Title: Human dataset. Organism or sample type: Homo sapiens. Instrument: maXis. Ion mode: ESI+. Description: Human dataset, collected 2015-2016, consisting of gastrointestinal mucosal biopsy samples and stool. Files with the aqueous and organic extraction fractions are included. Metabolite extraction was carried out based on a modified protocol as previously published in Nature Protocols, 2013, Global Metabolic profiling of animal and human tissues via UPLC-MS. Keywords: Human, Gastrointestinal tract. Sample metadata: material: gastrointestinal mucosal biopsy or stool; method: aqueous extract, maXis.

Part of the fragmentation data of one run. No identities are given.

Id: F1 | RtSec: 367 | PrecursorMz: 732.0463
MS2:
102.047/48;
124.056/44;
131.043/6;
133.059/100;
146.064/27;
155.067/21;
168.072/9;
175.060/7;
177.076/55;
221.093/11
//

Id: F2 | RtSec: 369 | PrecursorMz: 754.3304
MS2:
102.084/45;
124.101/39;
131.091/6;
133.108/100;
146.117/28;
155.124/18;
168.134/9;
175.124/7;
177.141/53;
221.174/11
//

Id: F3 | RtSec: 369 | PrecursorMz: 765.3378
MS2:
102.084/44;
124.101/39;
131.092/7;
133.108/100;
146.118/30;
155.124/24;
168.134/11;
175.125/8;
177.141/68;
221.174/12
//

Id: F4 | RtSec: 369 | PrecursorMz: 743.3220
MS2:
102.084/42;
124.101/42;
133.108/100;
146.117/33;
155.124/21;
168.134/11;
175.125/8;
177.141/58;
199.158/8;
221.174/10
//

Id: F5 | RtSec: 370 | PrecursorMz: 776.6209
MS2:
102.120/45;
117.151/7;
124.145/41;
133.155/100;
146.169/31;
155.179/22;
168.193/10;
175.187/9;
177.204/60;
221.252/12
//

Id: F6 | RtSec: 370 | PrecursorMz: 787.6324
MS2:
102.120/43;
117.151/8;
124.145/46;
133.155/100;
146.169/32;
155.179/22;
168.193/10;
177.204/65;
199.228/8;
221.253/12
//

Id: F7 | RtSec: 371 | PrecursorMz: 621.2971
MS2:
102.121/53;
117.151/6;
124.145/35;
131.138/6;
133.155/100;
146.169/23;
155.179/17;
177.203/44;
221.252/5;
540.283/6
//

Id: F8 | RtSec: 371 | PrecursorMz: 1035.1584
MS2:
102.120/21;
124.145/26;
131.138/11;
133.155/100;
146.169/24;
155.179/17;
168.194/13;
177.203/69;
199.228/10;
221.252/22
//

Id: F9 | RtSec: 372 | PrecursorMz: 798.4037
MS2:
102.090/43;
117.116/7;
124.107/42;
133.115/100;
146.125/32;
155.132/22;
168.143/10;
175.134/9;
177.150/62;
221.185/12
//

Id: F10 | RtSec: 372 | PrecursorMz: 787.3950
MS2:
102.089/40;
124.107/44;
133.115/100;
146.125/33;
155.132/23;
168.142/11;
175.133/7;
177.150/63;
199.168/7;
221.185/15
//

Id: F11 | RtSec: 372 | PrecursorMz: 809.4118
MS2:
102.090/45;
124.107/40;
133.115/100;
146.125/32;
155.132/23;
168.143/11;
175.133/9;
177.150/67;
199.168/9;
221.186/13
//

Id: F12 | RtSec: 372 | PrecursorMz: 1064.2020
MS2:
102.090/21;
124.107/31;
133.115/100;
146.125/24;
155.132/20;
168.143/12;
175.134/15;
177.150/69;
199.168/10;
221.185/23
//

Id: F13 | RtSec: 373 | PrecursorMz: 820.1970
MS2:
102.062/43;
124.074/43;
133.079/100;
146.085/30;
155.090/22;
168.097/12;
175.086/9;
177.102/63;
199.113/8;
221.125/14
//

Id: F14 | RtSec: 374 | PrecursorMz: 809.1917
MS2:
102.061/35;
124.073/36;
131.062/7;
133.078/100;
146.085/28;
155.089/22;
168.096/10;
175.086/8;
177.101/56;
221.125/12
//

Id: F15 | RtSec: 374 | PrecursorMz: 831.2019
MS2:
102.062/37;
124.073/39;
133.078/100;
146.085/30;
155.090/27;
168.097/10;
175.086/8;
177.102/65;
199.113/7;
221.125/13
//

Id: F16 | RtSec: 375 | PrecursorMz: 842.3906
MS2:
102.053/38;
124.063/39;
133.067/100;
146.073/33;
155.077/22;
168.083/12;
175.071/9;
177.087/60;
199.097/8;
221.107/13
//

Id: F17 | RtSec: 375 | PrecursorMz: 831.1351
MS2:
102.053/37;
117.074/9;
124.063/41;
133.067/100;
146.073/31;
155.076/23;
168.083/13;
175.071/8;
177.087/57;
221.107/12
//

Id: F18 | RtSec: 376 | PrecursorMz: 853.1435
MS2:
102.053/39;
124.063/38;
133.067/100;
146.073/32;
155.077/22;
168.083/13;
175.071/9;
177.087/67;
199.097/9;
221.107/15
//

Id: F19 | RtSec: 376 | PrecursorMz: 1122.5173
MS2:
102.053/20;
124.063/25;
133.067/100;
146.073/26;
155.076/13;
168.083/15;
175.071/14;
177.087/66;
199.096/12;
221.107/25
//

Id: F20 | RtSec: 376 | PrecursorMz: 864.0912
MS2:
102.046/36;
124.055/37;
133.058/100;
146.063/28;
155.066/19;
168.071/11;
175.060/8;
177.075/57;
199.083/7;
221.092/14
//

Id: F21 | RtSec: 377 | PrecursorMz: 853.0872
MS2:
102.046/35;
124.055/39;
133.058/100;
146.063/32;
155.066/24;
168.071/13;
175.060/8;
177.075/64;
199.083/8;
221.091/14
//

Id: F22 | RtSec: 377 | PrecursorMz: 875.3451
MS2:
102.046/33;
117.066/8;
124.055/34;
133.058/100;
146.063/31;
155.066/19;
168.071/12;
175.059/8;
177.075/56;
221.092/15
//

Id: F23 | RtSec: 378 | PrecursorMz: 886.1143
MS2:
102.048/32;
124.057/39;
133.061/100;
146.066/29;
155.069/20;
168.074/11;
175.062/8;
177.078/64;
199.086/10;
221.096/17
//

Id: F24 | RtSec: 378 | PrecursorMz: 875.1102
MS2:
102.048/33;
124.057/36;
133.060/100;
146.065/26;
155.069/19;
168.074/12;
175.062/10;
177.078/57;
199.086/9;
221.095/16
//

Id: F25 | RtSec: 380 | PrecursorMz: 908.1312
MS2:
102.049/34;
124.058/37;
133.062/100;
146.067/32;
155.070/19;
168.075/12;
175.064/8;
177.080/65;
199.088/8;
221.098/17
//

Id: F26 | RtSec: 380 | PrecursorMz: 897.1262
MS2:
102.049/34;
124.058/41;
133.062/100;
146.067/33;
155.070/21;
168.076/13;
175.063/11;
177.080/60;
199.088/9;
221.098/15
//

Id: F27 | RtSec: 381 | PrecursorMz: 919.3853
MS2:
102.049/30;
124.058/37;
133.062/100;
146.067/28;
155.070/22;
168.076/13;
175.063/9;
177.079/64;
199.088/9;
221.097/14
//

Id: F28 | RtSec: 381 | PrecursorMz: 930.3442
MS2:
102.044/33;
124.052/42;
133.055/100;
146.059/32;
155.063/19;
168.067/15;
175.055/10;
177.071/68;
199.078/9;
221.087/16
//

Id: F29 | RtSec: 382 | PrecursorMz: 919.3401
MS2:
102.044/29;
117.063/10;
124.051/38;
133.055/100;
146.059/34;
155.063/20;
168.067/12;
175.055/12;
177.071/57;
221.086/16
//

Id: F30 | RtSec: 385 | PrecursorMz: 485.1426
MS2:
102.035/67;
117.054/16;
124.042/73;
131.030/15;
133.043/100;
134.050/21;
146.045/30;
155.048/25;
174.019/15;
177.056/77
//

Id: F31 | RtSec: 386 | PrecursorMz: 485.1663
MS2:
102.040/100;
124.046/49;
126.010/25;
133.051/100;
134.056/22;
144.037/22;
146.055/25;
175.049/34;
177.066/67;
240.046/26
//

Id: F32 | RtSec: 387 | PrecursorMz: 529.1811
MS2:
102.040/56;
124.047/38;
133.050/100;
137.994/11;
146.055/33;
155.057/15;
168.061/12;
174.024/12;
175.050/11;
177.065/60
//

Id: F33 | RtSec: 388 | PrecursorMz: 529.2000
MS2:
102.044/56;
124.052/52;
133.055/100;
137.031/9;
144.044/17;
146.060/27;
155.063/14;
174.032/10;
177.071/55;
221.086/9
//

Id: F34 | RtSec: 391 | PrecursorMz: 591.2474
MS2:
102.048/50;
124.057/44;
133.061/100;
144.049/13;
146.067/25;
155.070/14;
166.058/10;
168.075/8;
177.079/44;
221.098/8
//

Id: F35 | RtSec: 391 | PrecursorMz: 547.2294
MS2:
102.048/57;
124.057/31;
133.061/100;
134.064/15;
144.050/12;
146.066/30;
152.029/15;
175.061/12;
177.079/43;
221.097/9
//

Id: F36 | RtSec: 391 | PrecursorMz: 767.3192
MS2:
102.048/29;
124.057/23;
133.061/100;
144.050/45;
166.059/43;
168.075/21;
177.079/80;
188.067/26;
210.076/23;
221.096/26
//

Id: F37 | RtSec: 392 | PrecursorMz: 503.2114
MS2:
102.049/28;
124.058/12;
133.061/100;
137.037/12;
146.067/22;
160.016/12;
166.057/16;
177.078/45;
196.050/17;
350.113/13
//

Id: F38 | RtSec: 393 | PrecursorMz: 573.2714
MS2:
102.055/49;
124.064/57;
133.069/100;
134.072/10;
144.058/14;
146.074/32;
155.078/16;
168.084/11;
177.089/45;
221.109/12
//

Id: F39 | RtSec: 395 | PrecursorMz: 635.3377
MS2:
102.060/58;
124.072/61;
133.077/100;
144.067/35;
146.083/25;
166.077/45;
168.095/19;
177.099/79;
188.090/19;
221.123/24
//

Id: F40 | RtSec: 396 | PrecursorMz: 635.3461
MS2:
102.061/38;
124.073/36;
133.078/100;
144.069/32;
146.085/29;
155.089/17;
166.080/33;
177.101/65;
188.091/19;
221.124/14
//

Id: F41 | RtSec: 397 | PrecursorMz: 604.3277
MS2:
102.062/59;
124.074/43;
133.077/100;
144.069/15;
146.086/32;
155.089/11;
166.080/14;
177.102/52;
188.091/10;
221.125/15
//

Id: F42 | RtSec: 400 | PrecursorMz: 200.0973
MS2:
106.060/17;
107.067/15;
108.039/23;
109.047/100;
110.051/9;
155.076/4;
180.073/4;
184.065/6;
185.075/15;
200.097/31
//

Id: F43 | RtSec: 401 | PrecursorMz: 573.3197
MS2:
102.062/45;
124.075/54;
133.080/100;
144.071/43;
146.088/43;
149.080/22;
177.106/80;
196.076/29;
200.097/23;
221.126/47
//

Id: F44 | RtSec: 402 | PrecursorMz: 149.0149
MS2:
91.047/4;
93.031/11;
94.036/3;
95.015/4;
95.037/4;
105.025/6;
121.021/65;
122.026/11;
129.063/3;
149.015/100
//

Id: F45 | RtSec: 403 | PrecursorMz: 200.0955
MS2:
106.059/21;
107.066/19;
108.037/20;
109.046/100;
110.050/8;
149.015/4;
154.058/5;
167.061/6;
185.073/11;
200.095/42
//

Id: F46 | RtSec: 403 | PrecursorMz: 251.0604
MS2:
102.987/11;
121.021/9;
130.003/14;
149.015/100;
150.017/18;
166.968/14;
176.990/12;
193.982/8;
195.001/13;
204.946/8
//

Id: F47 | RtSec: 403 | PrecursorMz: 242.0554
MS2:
102.984/32;
120.996/54;
121.021/30;
130.003/71;
139.008/77;
149.014/100;
158.002/29;
167.987/28;
181.007/35;
195.003/75
//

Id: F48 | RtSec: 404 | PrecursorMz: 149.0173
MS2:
92.020/3;
92.966/3;
93.028/11;
94.011/3;
94.027/2;
105.030/3;
111.037/2;
121.023/53;
122.027/7;
149.016/100
//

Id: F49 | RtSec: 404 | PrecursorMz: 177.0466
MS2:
121.023/29;
149.016/100;
150.019/11
//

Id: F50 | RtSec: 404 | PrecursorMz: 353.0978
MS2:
102.989/7;
120.998/8;
130.003/11;
149.016/19;
167.988/21;
176.993/29;
185.998/46;
195.003/100;
204.008/36;
223.033/13
//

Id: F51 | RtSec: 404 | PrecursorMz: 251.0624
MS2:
121.022/9;
130.003/13;
149.016/100;
150.019/10;
166.970/15;
178.970/13;
179.987/10;
193.986/7;
195.003/12;
238.953/9
//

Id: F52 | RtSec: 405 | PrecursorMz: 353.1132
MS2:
111.998/7;
121.004/7;
130.009/11;
149.022/17;
167.996/20;
177.001/26;
186.006/41;
195.012/100;
204.017/33;
223.043/14
//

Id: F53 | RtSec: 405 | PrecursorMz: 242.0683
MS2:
92.027/20;
121.004/24;
130.009/60;
139.015/45;
149.022/87;
177.000/43;
181.016/33;
186.007/37;
189.020/24;
195.011/100
//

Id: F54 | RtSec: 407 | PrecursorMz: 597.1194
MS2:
133.084/12;
233.010/12;
269.030/11;
281.047/54;
282.050/10;
299.058/100;
300.061/15;
317.067/32;
318.070/10;
393.044/17
//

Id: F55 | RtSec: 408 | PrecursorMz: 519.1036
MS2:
149.021/41;
189.021/50;
207.030/53;
225.041/48;
233.009/52;
251.020/79;
269.030/88;
297.017/62;
315.029/100;
317.027/30
//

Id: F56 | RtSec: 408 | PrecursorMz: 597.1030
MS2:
102.064/10;
133.082/16;
233.004/10;
251.015/13;
269.023/11;
281.039/58;
299.049/100;
300.053/14;
317.060/26;
393.034/15
//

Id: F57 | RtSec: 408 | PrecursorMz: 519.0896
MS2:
189.014/48;
207.026/32;
225.037/54;
226.037/37;
233.005/63;
251.012/81;
269.022/57;
297.008/56;
315.017/100;
317.018/35
//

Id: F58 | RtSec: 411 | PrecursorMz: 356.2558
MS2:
119.081/33;
121.000/24;
143.079/32;
145.097/30;
149.019/100;
159.114/26;
186.002/23;
195.007/91;
204.013/33;
247.163/25
//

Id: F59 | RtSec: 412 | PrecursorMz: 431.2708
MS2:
149.022/52;
150.026/16;
177.052/20;
222.948/13;
240.953/22;
245.072/14;
268.989/13;
297.018/18;
316.033/15;
431.272/100
//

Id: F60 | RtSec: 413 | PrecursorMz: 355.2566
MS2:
130.008/27;
139.013/13;
149.021/41;
167.993/22;
172.005/12;
176.999/18;
181.010/13;
186.003/42;
195.009/100;
204.014/44
//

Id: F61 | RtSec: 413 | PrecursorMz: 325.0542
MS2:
149.020/100;
150.020/21;
177.049/27;
189.017/14;
204.011/24;
204.954/25;
207.026/45;
225.041/25;
243.048/28;
251.021/17
//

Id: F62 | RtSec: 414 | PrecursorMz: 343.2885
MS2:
142.017/4;
149.019/19;
150.023/9;
169.008/5;
178.013/7;
183.169/10;
187.022/20;
215.043/7;
240.228/100;
241.230/25
//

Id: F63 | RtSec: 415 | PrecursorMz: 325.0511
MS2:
132.099/19;
149.019/100;
150.020/21;
176.995/19;
186.001/18;
195.005/27;
223.038/19;
225.037/18;
243.052/17;
251.011/16
//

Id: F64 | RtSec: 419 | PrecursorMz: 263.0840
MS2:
121.005/30;
130.010/27;
139.014/26;
149.023/46;
167.996/23;
177.003/27;
186.008/43;
195.012/100;
204.016/32;
207.033/29
//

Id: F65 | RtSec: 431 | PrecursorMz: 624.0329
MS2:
393.970/4;
477.988/6;
540.005/14;
558.016/5;
622.029/100
//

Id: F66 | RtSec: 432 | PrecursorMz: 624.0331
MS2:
477.989/5;
540.005/12;
558.015/4;
622.029/100
//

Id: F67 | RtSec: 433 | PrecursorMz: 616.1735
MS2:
133.084/8;
144.076/11;
166.090/5;
177.111/8;
498.151/6;
540.004/6;
557.163/47;
558.163/17;
614.177/10;
616.175/100
//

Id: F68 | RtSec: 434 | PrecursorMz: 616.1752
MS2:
133.086/3;
146.092/2;
498.146/3;
555.164/4;
556.170/2;
557.162/43;
558.164/16;
559.169/3;
614.177/6;
616.175/100
//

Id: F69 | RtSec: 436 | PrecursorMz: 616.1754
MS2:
498.149/4;
555.164/4;
557.162/45;
558.165/15;
559.168/2;
614.179/9;
616.176/100
//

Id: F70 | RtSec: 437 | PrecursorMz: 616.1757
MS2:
498.148/4;
555.166/3;
556.170/2;
557.162/48;
558.166/16;
559.167/4;
614.180/6;
616.175/100
//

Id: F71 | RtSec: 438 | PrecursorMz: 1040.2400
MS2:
120.081/100;
129.101/72;
136.075/99;
204.134/43;
242.148/36;
315.129/37;
326.170/40;
407.158/33;
794.400/51;
1020.565/34
//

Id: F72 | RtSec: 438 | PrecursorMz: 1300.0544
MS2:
120.079/60;
136.075/58;
204.134/100;
235.020/83;
522.131/60;
525.264/48;
794.401/91;
795.402/50;
907.482/61;
1020.571/62
//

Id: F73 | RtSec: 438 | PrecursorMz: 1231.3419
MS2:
120.082/18;
330.124/20;
555.273/17;
571.178/40;
615.165/80;
616.173/100;
617.178/34;
974.532/17;
1229.341/16;
1231.338/37
//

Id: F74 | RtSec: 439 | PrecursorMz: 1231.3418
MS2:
120.081/24;
181.091/14;
185.130/13;
330.128/14;
571.178/35;
615.166/100;
616.171/93;
617.178/34;
1229.341/15;
1231.340/48
//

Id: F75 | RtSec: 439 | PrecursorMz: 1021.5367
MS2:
120.080/100;
129.104/60;
136.075/97;
195.024/43;
223.020/77;
244.092/43;
315.128/36;
326.169/42;
631.336/38;
794.399/53
//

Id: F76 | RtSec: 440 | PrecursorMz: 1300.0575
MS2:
120.081/85;
136.075/84;
204.134/69;
235.019/91;
326.169/85;
393.087/74;
522.127/89;
631.332/83;
794.401/100;
1020.566/96
//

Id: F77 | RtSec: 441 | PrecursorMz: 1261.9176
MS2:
120.080/59;
204.132/80;
314.115/71;
315.128/47;
326.171/100;
631.335/56;
741.323/46;
794.403/55;
907.486/54;
1091.609/44
//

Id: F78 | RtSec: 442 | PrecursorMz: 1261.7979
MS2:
204.133/96;
314.116/55;
315.127/54;
326.169/100;
631.337/53;
741.323/53;
794.400/86;
907.485/62;
1020.571/61;
1091.607/62
//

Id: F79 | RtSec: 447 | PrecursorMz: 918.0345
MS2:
120.080/100;
129.102/69;
136.076/95;
183.149/41;
242.149/34;
244.092/72;
284.196/40;
315.128/52;
326.170/49;
794.404/37
//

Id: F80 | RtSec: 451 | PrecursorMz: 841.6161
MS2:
120.080/83;
129.102/75;
136.075/100;
242.148/38;
244.092/44;
284.197/42;
315.127/52;
326.171/55;
616.175/34;
617.178/38
//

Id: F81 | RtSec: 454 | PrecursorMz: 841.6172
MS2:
110.069/33;
120.080/100;
129.102/74;
136.074/100;
171.110/31;
244.093/30;
284.196/41;
326.170/32;
616.173/34;
794.399/37
//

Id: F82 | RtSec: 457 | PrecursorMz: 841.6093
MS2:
120.079/73;
129.101/54;
136.074/100;
185.130/27;
212.105/35;
242.148/31;
244.094/45;
278.113/32;
326.169/24;
616.169/37
//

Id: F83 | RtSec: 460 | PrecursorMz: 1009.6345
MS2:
120.080/100;
129.102/35;
136.075/56;
157.132/32;
183.148/37;
242.148/30;
244.093/33;
315.128/53;
326.172/34;
907.483/31
//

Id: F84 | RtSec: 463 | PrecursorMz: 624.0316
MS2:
477.988/5;
540.005/13;
558.014/4;
622.029/100
//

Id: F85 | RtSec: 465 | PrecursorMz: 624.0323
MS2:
477.988/5;
540.005/11;
558.015/4;
622.029/100
//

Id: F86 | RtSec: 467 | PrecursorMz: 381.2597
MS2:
170.012/12;
171.063/34;
173.080/22;
183.025/13;
195.012/13;
204.892/15;
289.996/12;
323.125/12;
325.339/18;
381.259/100
//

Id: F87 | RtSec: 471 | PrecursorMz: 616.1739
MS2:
102.068/11;
124.078/9;
133.087/13;
165.083/12;
166.087/14;
177.110/9;
557.162/38;
558.167/15;
614.179/15;
616.175/100
//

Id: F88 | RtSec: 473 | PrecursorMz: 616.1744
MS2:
124.080/13;
133.085/11;
144.080/7;
177.111/10;
188.102/10;
555.172/10;
557.164/53;
558.161/15;
614.180/8;
616.173/100
//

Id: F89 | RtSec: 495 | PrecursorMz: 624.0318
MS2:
477.988/5;
540.005/13;
558.015/4;
622.029/100
//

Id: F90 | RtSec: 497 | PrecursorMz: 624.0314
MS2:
393.970/5;
477.988/5;
540.005/14;
558.014/4;
622.029/100
//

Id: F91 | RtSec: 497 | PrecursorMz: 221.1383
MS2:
107.045/4;
114.945/5;
121.027/22;
126.020/5;
137.960/5;
149.023/100;
150.030/11;
160.075/5;
161.133/6
//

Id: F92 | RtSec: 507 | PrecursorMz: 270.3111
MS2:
98.984/4;
128.131/5;
130.156/7;
136.932/4;
148.081/7;
156.170/7;
158.189/44;
159.188/7;
186.217/5;
270.311/100
//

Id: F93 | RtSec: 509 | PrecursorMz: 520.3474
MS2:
104.108/23;
125.001/9;
184.076/100;
185.078/6;
520.345/16
//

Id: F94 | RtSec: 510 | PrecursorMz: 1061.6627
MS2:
104.108/34;
184.075/7;
483.251/49;
484.257/10;
520.342/24;
521.344/8;
542.326/100;
543.330/31;
544.340/17;
1061.656/16
//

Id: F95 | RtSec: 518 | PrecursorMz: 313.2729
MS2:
127.969/53;
138.971/51;
184.070/79;
212.234/100;
227.180/50;
230.140/51;
239.180/63;
256.004/47;
279.010/47;
289.067/47
//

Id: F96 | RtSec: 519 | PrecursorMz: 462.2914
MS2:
109.099/14;
124.109/11;
290.279/100;
291.285/21;
308.290/50;
308.327/47;
309.327/11;
330.309/18;
388.253/25;
444.276/13
//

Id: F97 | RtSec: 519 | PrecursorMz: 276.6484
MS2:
104.106/25;
112.992/25;
118.920/26;
124.997/27;
135.922/28;
162.945/36;
180.954/33;
184.071/100;
192.951/26;
240.095/23
//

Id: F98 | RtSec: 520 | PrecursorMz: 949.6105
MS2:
104.106/8;
184.070/23;
478.320/7;
496.333/100;
497.336/22;
498.338/5
//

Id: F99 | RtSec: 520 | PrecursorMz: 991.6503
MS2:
104.105/16;
184.070/32;
478.318/8;
496.331/100;
497.332/43;
498.334/6;
991.651/24
//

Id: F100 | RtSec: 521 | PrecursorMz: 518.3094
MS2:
104.105/29;
146.978/20;
184.069/17;
313.266/19;
314.269/5;
459.237/100;
460.240/21;
461.241/4;
518.308/12
//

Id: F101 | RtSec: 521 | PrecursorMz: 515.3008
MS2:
104.105/37;
146.978/20;
162.942/5;
313.265/25;
459.237/100;
460.240/13;
478.316/8
//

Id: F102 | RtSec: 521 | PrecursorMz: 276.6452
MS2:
112.988/29;
118.916/26;
124.997/26;
130.998/24;
136.927/34;
162.943/36;
180.952/24;
184.068/100;
192.948/22;
255.994/19
//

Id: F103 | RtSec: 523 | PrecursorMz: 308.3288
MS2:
104.108/25;
112.990/31;
136.931/31;
163.015/25;
180.955/43;
181.027/22;
184.072/100;
210.969/23;
228.980/31;
240.095/20
//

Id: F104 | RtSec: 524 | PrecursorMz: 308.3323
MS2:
104.106/45;
112.992/30;
116.988/27;
154.943/20;
162.948/48;
184.074/100;
185.072/18;
210.968/26;
240.030/25;
240.106/29
//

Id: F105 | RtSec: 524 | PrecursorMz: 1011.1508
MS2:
104.107/38;
184.075/9;
459.250/36;
460.254/8;
496.343/11;
518.323/100;
519.327/18
//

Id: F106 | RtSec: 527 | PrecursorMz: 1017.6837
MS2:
104.107/19;
184.073/100;
459.247/8;
496.338/69;
497.341/20;
518.318/14;
519.321/10;
522.353/55;
523.357/12;
1017.682/18
//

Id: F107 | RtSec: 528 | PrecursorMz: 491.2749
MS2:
98.982/15;
104.108/33;
125.000/16;
155.011/33;
165.091/17;
184.072/100;
337.269/26;
338.273/16;
467.203/14;
478.332/16
//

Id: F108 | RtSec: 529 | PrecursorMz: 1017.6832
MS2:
104.107/19;
184.074/100;
337.275/14;
459.248/11;
496.338/73;
497.341/12;
498.339/10;
518.314/17;
522.353/52;
523.362/13
//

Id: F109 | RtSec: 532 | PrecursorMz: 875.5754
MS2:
155.007/6;
266.280/23;
267.282/8;
284.289/17;
285.292/5;
364.255/6;
420.280/14;
438.291/100;
439.294/21
//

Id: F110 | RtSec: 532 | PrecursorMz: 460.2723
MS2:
120.965/20;
145.996/10;
176.990/42;
266.282/11;
267.280/10;
290.277/12;
337.266/18;
399.224/10;
417.232/100;
418.233/33
//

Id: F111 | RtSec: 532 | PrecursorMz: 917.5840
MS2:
284.289/19;
339.283/100;
340.287/38;
419.249/25;
438.289/78;
439.293/23;
462.292/26;
480.302/84;
481.306/24;
482.356/28
//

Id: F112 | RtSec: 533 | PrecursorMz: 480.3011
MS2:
104.105/27;
124.997/17;
155.009/8;
166.061/5;
181.022/11;
184.070/35;
240.095/11;
308.289/17;
339.283/100;
340.287/18
//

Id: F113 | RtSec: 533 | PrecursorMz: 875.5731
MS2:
184.068/7;
198.046/7;
266.281/33;
284.290/28;
285.294/9;
420.279/22;
421.284/7;
438.290/100;
439.294/18;
544.326/10
//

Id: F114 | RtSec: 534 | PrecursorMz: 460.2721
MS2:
145.997/14;
176.988/44;
177.994/9;
195.000/17;
210.961/11;
216.931/10;
266.280/12;
399.218/16;
417.231/100;
418.231/25
//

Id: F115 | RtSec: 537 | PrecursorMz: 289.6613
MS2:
104.108/27;
184.073/100;
196.928/35;
206.927/27;
214.942/39;
237.993/74;
240.101/30;
252.956/36;
256.006/70;
257.007/29
//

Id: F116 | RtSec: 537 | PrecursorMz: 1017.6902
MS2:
104.108/27;
184.074/45;
478.334/7;
496.340/100;
497.345/22;
522.356/87;
523.358/25;
524.365/6;
544.338/6;
1017.686/21
//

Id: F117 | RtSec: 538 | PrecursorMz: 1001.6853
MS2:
104.107/19;
184.074/40;
480.343/45;
481.349/12;
496.333/9;
504.344/9;
518.316/14;
522.356/100;
523.360/28;
544.335/10
//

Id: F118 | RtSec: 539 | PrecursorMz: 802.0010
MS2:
104.106/100;
129.100/14;
184.074/31;
485.258/66;
522.354/24;
532.335/23;
541.315/16;
541.818/22;
544.334/48;
545.340/19
//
